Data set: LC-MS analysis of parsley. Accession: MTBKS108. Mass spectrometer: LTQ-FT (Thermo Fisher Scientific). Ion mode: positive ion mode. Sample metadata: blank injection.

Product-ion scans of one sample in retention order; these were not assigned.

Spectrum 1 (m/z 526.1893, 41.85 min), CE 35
445.3109 25
454.0232 25
463.0414 28
481.8509 100
484.9188 52
487.7795 32
490.4598 31
497.5435 30
503.9461 48
507.9811 66

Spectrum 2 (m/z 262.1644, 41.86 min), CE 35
171.9556 10
198.9292 25
206.0649 32
215.9461 31
219.0452 23
227.0767 36
234.1545 10
244.2214 90
245.0924 100
247.2159 11

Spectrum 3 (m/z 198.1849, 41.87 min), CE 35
68.9999 47
80.9825 55
83.0128 100
92.9580 39
95.0005 55
96.8918 89
100.0638 41
107.0303 53
120.9876 61
128.1137 35

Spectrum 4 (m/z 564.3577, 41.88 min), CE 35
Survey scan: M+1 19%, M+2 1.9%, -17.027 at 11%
547.2455 9
548.3526 100

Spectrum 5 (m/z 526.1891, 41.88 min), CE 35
326.2271 40
343.2177 17
420.2968 25
427.9099 33
451.1743 76
484.8748 23
490.0254 24
501.8507 66
506.0927 14
507.9221 100

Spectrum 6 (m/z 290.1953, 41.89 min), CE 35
168.9898 10
185.1947 10
200.9313 12
226.0074 18
227.1004 100
244.0619 11
244.9622 15
247.1017 9
272.2934 75
273.0809 97

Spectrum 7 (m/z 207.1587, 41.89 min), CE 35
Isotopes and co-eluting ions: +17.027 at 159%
89.0359 21
133.0375 53
144.9930 33
151.0518 100
189.1521 11

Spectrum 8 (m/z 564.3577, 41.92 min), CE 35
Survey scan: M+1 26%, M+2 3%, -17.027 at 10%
547.3183 24
548.2792 100

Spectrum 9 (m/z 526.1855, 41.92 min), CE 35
368.3397 66
383.8656 28
415.0860 43
429.8814 44
444.3744 47
447.9987 27
467.1755 55
487.6583 97
508.0852 100
509.0728 65

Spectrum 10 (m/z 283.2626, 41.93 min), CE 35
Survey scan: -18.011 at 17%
94.9678 15
96.9090 9
109.0898 22
135.1536 20
137.0474 7
149.1957 20
151.0659 7
163.1506 8
247.2897 46
265.1564 100

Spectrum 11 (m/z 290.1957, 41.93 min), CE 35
169.1296 15
226.2068 73
227.1376 88
230.9397 18
243.1415 11
245.1041 16
248.1745 13
253.9887 18
255.0634 18
273.0430 100

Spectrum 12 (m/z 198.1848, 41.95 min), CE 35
69.0331 39
80.9187 55
83.0171 100
92.9237 36
95.0229 45
96.9926 90
100.0271 35
107.0797 52
114.0833 26
121.0279 44

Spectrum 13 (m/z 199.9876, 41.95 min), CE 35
158.9589 100
182.0941 5

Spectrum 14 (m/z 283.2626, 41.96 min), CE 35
94.9604 17
109.0353 15
121.0537 12
122.9644 10
135.0857 11
149.0702 17
151.1260 8
163.1248 11
247.2485 30
265.2577 100

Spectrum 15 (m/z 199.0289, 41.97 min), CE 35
80.9298 45
82.9508 100
93.0785 46
95.0403 50
96.9399 94
106.9850 60
110.9601 61
121.0162 56
157.9129 64
181.1198 45

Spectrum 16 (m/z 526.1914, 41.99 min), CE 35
264.9342 49
406.4644 58
434.0193 78
443.6528 43
464.4877 75
480.3455 100
481.7597 94
496.3109 78
510.2524 47
516.6580 83

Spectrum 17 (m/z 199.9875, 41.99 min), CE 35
158.9158 100

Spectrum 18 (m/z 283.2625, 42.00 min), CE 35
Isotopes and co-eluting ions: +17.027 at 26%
94.9877 20
109.0188 18
121.1505 10
122.9454 10
135.0817 15
137.0578 8
149.0907 11
163.0444 12
236.8869 9
265.1798 100

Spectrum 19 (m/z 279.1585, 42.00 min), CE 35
148.9244 36
166.9455 8
204.7989 100
232.9945 6
261.2177 17

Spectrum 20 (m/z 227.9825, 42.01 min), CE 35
169.9360 4
186.9237 100
209.0627 6
210.1090 9

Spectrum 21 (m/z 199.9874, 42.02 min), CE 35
158.9312 100
182.1064 5

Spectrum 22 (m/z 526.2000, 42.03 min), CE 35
314.1476 13
357.8170 11
406.2019 14
468.3281 15
480.0247 31
483.3737 13
485.2989 30
488.9297 30
491.0391 13
508.4767 100

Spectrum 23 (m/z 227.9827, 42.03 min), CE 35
186.9319 100
209.0000 5
209.9906 10

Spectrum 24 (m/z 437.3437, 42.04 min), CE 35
237.7642 5
391.2455 38
392.1361 100
396.0138 4
419.0146 11
420.7209 5

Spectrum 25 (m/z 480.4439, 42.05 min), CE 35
331.2476 55
383.9295 49
401.9950 43
406.7787 67
421.1034 100
434.2688 86
439.0323 53
445.4897 66
452.5008 67
466.2831 36

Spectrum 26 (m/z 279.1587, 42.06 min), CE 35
149.0044 32
167.0787 6
204.8248 100
223.0261 5
243.2590 5
261.0214 13

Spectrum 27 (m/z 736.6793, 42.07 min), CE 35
432.8619 35
567.4765 100

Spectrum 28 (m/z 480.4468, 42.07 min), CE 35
242.0172 24
318.9952 24
381.3098 77
417.1421 28
432.3019 37
438.1725 100
438.9762 22
444.6717 89
461.9079 64
463.3191 44

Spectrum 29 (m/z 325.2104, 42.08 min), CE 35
268.2428 52
269.1696 100
278.9242 7
307.1679 4

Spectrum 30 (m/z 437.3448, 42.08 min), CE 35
378.1966 7
391.4098 45
392.0893 100
413.9394 7
417.0948 4
428.4846 19

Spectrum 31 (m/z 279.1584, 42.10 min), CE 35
148.9923 29
167.0208 13
204.8013 100
221.1627 5
243.1949 5
261.1057 11

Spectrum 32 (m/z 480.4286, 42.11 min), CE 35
194.9766 31
208.8773 20
286.9594 17
389.4669 22
399.0577 17
417.3343 30
434.9650 54
438.9760 100
444.2031 14
462.9487 24

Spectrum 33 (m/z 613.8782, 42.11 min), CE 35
356.7344 16
381.3152 19
425.2261 17
460.9761 15
551.3528 48
567.6710 12
594.1680 100
595.6800 46
596.4421 19
597.2302 28

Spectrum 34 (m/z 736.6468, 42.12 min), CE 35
513.2366 26
690.5404 14
713.8515 25
717.9507 34
719.1127 100

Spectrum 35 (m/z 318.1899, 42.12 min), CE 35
200.2146 22
255.0298 92
265.1676 25
272.0333 23
272.9294 34
276.7836 35
282.8083 24
300.1647 100
301.1245 50
303.1529 35

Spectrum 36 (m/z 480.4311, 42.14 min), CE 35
138.9958 51
158.0031 44
175.8915 24
309.2832 16
322.0344 16
393.0643 26
420.2757 74
445.3233 19
456.4911 21
462.4263 100

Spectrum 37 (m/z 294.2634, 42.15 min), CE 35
249.0874 100
276.1487 7

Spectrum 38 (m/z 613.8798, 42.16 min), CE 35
304.9202 54
375.1506 35
556.6404 84
583.6236 39
594.5433 35
596.2200 95
597.3509 49
604.3553 100

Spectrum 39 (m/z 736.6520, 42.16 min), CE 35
419.1997 19
628.0816 100
650.8851 17
679.7949 73
680.7033 41
695.8644 74
707.8723 66
718.0181 85
719.1478 72

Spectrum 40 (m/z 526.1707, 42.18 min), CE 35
281.0526 21
303.3398 12
335.9092 35
395.6742 10
445.1464 12
499.7737 10
508.1474 100
509.3060 12

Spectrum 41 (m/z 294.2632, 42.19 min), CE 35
249.0187 100
276.1497 7

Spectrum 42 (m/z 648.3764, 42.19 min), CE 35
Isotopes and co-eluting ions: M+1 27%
630.7199 29
631.3463 100

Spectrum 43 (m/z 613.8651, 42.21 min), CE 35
269.1892 50
356.2273 30
466.4006 30
469.2114 30
539.1364 14
567.8378 23
570.9745 59
595.8133 100
596.4738 22
601.4305 26

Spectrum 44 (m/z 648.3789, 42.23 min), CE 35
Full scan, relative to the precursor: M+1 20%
631.2208 100

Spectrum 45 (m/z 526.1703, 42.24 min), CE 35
263.1478 12
430.7599 25
445.0745 31
480.1350 100
484.8675 24
493.9188 17
502.9521 34
508.0013 42
508.7740 64

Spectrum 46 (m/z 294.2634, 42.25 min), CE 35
249.0800 100
276.1289 5

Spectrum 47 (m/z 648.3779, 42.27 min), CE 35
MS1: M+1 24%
631.2329 100

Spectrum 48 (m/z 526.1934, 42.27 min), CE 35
421.3973 24
451.8340 46
467.0240 54
479.8381 56
481.0117 72
483.2828 61
484.9671 75
499.5062 31
507.8633 100
508.5267 59

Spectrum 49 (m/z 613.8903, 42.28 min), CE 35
206.1921 42
270.2882 31
490.2383 49
535.8931 32
552.1144 100
576.1233 65
594.8723 49
595.8691 35

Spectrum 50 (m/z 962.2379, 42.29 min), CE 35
900.2560 84
936.4658 100

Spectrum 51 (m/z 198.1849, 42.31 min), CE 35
68.9093 42
80.9866 48
82.9579 100
93.0090 47
94.8891 49
97.0436 87
106.9975 62
111.0598 29
114.0350 29
121.0806 56

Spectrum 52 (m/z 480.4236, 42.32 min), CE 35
416.4846 39
422.0270 35
438.9439 84
439.8723 36
444.0083 38
451.1239 100
461.8518 79
463.0481 70
463.9244 58
470.7254 39

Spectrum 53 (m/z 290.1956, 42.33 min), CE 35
169.0267 35
172.1856 14
185.0730 31
193.0740 14
226.8767 88
237.1542 16
245.0343 18
248.8894 10
272.2150 100
273.0401 90

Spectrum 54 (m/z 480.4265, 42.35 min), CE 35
267.1681 12
373.0643 13
394.0388 20
406.8494 11
421.1784 21
435.1128 21
439.1195 15
458.8187 37
462.0533 100
463.1906 36

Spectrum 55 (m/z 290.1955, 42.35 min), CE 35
169.1921 6
173.0285 6
184.9250 12
227.1326 40
243.9609 7
245.0059 30
248.8547 19
254.2359 7
272.2897 68
273.0556 100

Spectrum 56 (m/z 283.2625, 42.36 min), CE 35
94.9836 16
97.0656 7
109.0657 13
121.0621 8
122.9988 7
135.0981 22
149.0956 14
163.0790 8
247.2936 29
265.2363 100

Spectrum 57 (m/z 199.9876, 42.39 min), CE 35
158.8779 100

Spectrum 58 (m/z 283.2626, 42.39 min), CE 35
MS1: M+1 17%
95.0205 17
109.0748 9
120.9365 7
134.9983 14
149.1238 13
151.1609 7
163.1425 11
165.0007 11
247.1432 39
265.2755 100

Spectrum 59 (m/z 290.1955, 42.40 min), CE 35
169.1110 10
184.8468 7
215.0867 5
227.0146 34
245.2479 7
248.9735 7
254.1750 5
262.3030 5
272.8012 100
281.9755 4

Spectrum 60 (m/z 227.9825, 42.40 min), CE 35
169.0518 4
186.8292 100
209.0684 4
210.1185 11

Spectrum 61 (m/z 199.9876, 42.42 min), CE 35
158.8263 100

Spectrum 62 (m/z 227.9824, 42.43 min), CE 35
186.9039 100
191.2265 5
209.1987 10
210.0708 15

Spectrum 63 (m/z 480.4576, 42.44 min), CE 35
280.2961 25
345.1255 29
362.7905 43
393.0978 46
434.7400 50
438.6661 63
439.6843 32
462.3343 100
463.1007 70
465.1031 23

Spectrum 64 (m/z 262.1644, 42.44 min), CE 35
203.0820 13
206.2348 15
215.7979 13
219.0738 18
221.0181 16
227.1808 24
238.9280 9
244.1973 50
245.0424 100
247.2082 10

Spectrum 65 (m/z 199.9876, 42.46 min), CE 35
158.9097 100
182.0858 5

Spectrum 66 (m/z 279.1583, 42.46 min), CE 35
148.9981 100
166.8929 26
219.0809 10
221.2823 33
233.0152 12
235.0602 10
237.2314 8
238.0375 11
251.2748 8
261.1552 51

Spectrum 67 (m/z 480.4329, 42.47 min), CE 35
164.8294 62
211.1154 41
283.2383 49
350.9009 91
375.3164 46
377.2603 39
399.0217 71
444.0971 44
452.6546 35
462.0731 100

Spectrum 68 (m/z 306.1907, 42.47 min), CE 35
216.9021 10
225.0734 14
232.0898 12
243.1832 60
259.9102 22
261.0484 32
265.0526 50
270.9391 15
287.9674 62
288.9732 100

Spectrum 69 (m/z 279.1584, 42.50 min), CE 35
148.9925 31
167.0885 7
201.1439 5
204.8206 100
233.1231 4
243.2399 8
261.1344 16
262.9997 4

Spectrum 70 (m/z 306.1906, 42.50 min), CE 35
225.0188 29
243.1118 63
253.0414 18
257.2170 21
260.0620 29
260.8822 34
270.8964 27
283.0884 21
288.2738 100
289.0040 88

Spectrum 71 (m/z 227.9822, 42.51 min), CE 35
186.9477 100
209.1857 5
210.0703 10

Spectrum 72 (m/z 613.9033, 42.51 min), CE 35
409.1335 52
448.7877 61
476.0912 44
508.7267 28
525.6600 100
552.2785 55
568.0177 32
570.8519 59
578.9589 35
599.2762 28

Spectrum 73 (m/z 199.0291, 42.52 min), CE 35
69.0018 48
80.9435 45
82.9441 87
93.0308 46
96.9738 100
107.0598 54
111.0736 57
120.9862 58
157.9289 81
181.1696 40

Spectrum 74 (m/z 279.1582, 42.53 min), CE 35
148.9580 35
167.0679 6
201.0056 7
204.9558 100
221.2646 8
233.0455 5
237.2274 6
243.2678 5
251.2124 5
261.2540 23

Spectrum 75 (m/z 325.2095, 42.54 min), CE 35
268.1536 39
269.1213 100
307.2405 7

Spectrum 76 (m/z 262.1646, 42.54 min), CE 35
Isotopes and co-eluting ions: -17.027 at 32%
116.0591 9
131.9305 8
172.1350 15
203.1049 12
205.9814 22
217.2414 11
219.0621 11
221.0439 19
227.1183 27
245.1571 100

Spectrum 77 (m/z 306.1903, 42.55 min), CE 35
114.9293 16
242.9980 65
257.2148 22
260.8964 31
265.1001 42
271.1902 16
274.7820 10
288.0113 44
288.9787 100
291.2037 10

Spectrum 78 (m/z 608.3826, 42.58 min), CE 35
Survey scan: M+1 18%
591.1893 100

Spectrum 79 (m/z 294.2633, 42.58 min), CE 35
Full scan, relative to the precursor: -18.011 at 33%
249.0557 100
276.1348 6
276.9441 4

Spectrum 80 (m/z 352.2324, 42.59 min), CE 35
112.8904 31
122.8638 20
130.9301 24
165.0639 21
254.9986 16
288.8770 18
307.1821 19
332.2876 14
334.2747 100
335.0820 66

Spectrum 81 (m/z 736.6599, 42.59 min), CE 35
661.2906 10
706.7183 15
718.0800 20
719.3574 100

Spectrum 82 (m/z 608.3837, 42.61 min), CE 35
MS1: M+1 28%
590.6481 6
591.2897 100

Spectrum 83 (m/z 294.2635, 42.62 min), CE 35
249.1434 100
276.0654 6

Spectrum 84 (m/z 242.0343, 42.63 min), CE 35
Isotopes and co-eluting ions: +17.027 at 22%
92.9237 6
109.0717 11
121.0652 14
133.1762 4
148.9703 5
196.7958 9
200.8905 100
223.0649 20
224.0465 39
227.1213 4

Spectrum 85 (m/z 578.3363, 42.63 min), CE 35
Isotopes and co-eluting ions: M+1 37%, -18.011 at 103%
309.3649 4
543.1644 10
558.3314 4
561.2424 100

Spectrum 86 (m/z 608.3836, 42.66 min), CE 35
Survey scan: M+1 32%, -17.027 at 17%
591.6819 13
592.3199 100

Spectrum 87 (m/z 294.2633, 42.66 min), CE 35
248.9831 100
276.1437 5

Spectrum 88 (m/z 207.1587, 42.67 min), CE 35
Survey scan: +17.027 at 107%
88.9061 24
132.9563 47
145.0486 33
151.0507 100
189.1280 7

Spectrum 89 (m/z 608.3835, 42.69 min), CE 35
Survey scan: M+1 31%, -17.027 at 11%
591.6661 14
592.3594 100

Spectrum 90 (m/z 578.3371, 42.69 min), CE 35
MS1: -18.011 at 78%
322.9407 8
411.3616 4
543.1567 6
560.3215 8
561.2271 100

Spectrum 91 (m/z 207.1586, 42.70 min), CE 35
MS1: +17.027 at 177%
88.9763 18
132.9366 45
144.9969 28
151.0214 100
189.1437 11

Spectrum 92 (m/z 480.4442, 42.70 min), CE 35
146.1611 27
380.1081 18
389.2325 15
391.4698 15
409.2074 13
417.9452 23
420.9661 30
434.5014 23
461.8959 100
463.1243 23

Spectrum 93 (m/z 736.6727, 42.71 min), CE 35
319.1774 60
541.9214 58
565.1547 62
614.3871 28
644.2077 37
700.7367 47
708.4979 45
711.8311 49
718.1703 77
719.3856 100

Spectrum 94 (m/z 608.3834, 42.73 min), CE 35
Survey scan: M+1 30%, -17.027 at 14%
592.2305 100

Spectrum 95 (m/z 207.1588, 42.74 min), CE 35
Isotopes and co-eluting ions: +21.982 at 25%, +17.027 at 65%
88.9865 24
133.0687 55
145.0770 36
150.9757 100
189.1156 10

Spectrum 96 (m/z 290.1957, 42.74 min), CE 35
169.0397 24
184.9845 9
218.0060 6
226.8463 100
244.9322 22
248.8536 11
253.8140 6
254.7940 12
272.3232 77
273.1085 88

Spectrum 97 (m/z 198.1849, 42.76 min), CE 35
68.9190 50
80.9804 52
83.0599 86
93.0327 45
95.0502 37
96.9884 100
107.0023 60
111.0682 38
114.0014 40
121.0449 59

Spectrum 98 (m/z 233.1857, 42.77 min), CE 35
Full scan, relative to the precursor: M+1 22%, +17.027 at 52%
188.0215 100
191.9259 5

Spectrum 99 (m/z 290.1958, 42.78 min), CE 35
169.1380 14
184.8888 17
227.1326 39
243.8566 6
244.9545 24
249.0001 5
259.0082 7
262.0717 6
266.9242 6
273.0811 100

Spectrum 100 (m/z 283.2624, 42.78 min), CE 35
95.0061 19
109.0121 15
121.0270 10
135.0816 15
149.0549 15
163.0531 8
165.1467 8
177.0512 9
241.9475 45
265.2608 100

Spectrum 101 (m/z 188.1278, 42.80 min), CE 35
170.0409 100

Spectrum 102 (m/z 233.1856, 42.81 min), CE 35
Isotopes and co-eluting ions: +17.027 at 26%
187.9733 100
191.7923 4

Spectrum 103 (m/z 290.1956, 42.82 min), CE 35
169.0500 19
227.0379 58
234.1409 5
244.1143 7
245.0045 25
249.0438 5
255.1136 7
272.2662 62
273.1204 100

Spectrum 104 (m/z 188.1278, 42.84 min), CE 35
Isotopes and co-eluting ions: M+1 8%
170.0558 100

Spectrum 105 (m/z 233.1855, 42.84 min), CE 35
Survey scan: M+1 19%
188.0033 100

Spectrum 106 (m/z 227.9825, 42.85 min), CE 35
186.7937 100
209.1253 6
210.1676 10

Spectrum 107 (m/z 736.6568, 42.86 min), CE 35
461.8133 52
633.0280 27
662.9135 79
690.2634 75
699.1217 100
716.0571 63
718.1109 100
719.4504 45

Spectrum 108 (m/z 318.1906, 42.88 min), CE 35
215.0621 29
237.0202 34
243.2123 37
255.1353 51
272.1982 45
273.0877 43
276.8629 65
297.3636 27
300.0644 100
300.7321 86

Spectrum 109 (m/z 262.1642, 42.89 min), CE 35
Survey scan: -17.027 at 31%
172.2167 32
188.1493 13
198.1256 11
206.1234 18
215.9314 28
219.2662 20
220.7716 12
227.0094 38
245.0858 100
247.2809 17

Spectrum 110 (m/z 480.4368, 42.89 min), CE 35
390.3697 40
392.3485 38
418.9837 23
426.6997 26
439.1107 26
444.1757 35
452.9560 25
461.9959 100
462.7805 44
471.4563 50

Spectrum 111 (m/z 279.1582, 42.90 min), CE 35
149.0341 100
166.9955 37
173.0262 11
203.0676 13
210.9985 12
221.1432 21
237.0787 20
238.0685 14
243.2825 25
261.1083 72

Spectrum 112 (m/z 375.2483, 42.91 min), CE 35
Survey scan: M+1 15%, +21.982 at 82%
170.0456 10
187.9942 100
242.1617 4
255.2930 8
271.0402 4
331.0573 12
332.1906 8
339.0067 19
357.2741 36

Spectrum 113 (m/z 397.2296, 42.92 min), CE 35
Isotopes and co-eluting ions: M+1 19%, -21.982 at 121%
210.0698 100
379.1923 17

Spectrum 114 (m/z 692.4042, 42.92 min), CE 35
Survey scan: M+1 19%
675.2505 100

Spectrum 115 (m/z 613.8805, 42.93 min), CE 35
283.1735 79
284.2032 31
419.4350 44
482.7932 40
486.0468 63
567.9709 100
574.8297 32
577.5679 48
595.1649 45
596.2885 67

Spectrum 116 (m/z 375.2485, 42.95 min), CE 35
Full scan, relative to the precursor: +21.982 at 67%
170.1305 25
188.0865 100
254.9697 7
328.9713 11
329.9140 12
333.9316 8
338.9332 11
347.0005 9
357.1308 28
357.9864 8

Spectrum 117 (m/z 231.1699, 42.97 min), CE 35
188.0662 100
213.0795 17

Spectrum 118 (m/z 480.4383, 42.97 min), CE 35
295.0286 21
400.7163 13
417.3099 14
422.9873 14
424.4877 22
434.8455 19
461.1869 14
462.3839 41
463.2229 38
471.4614 100
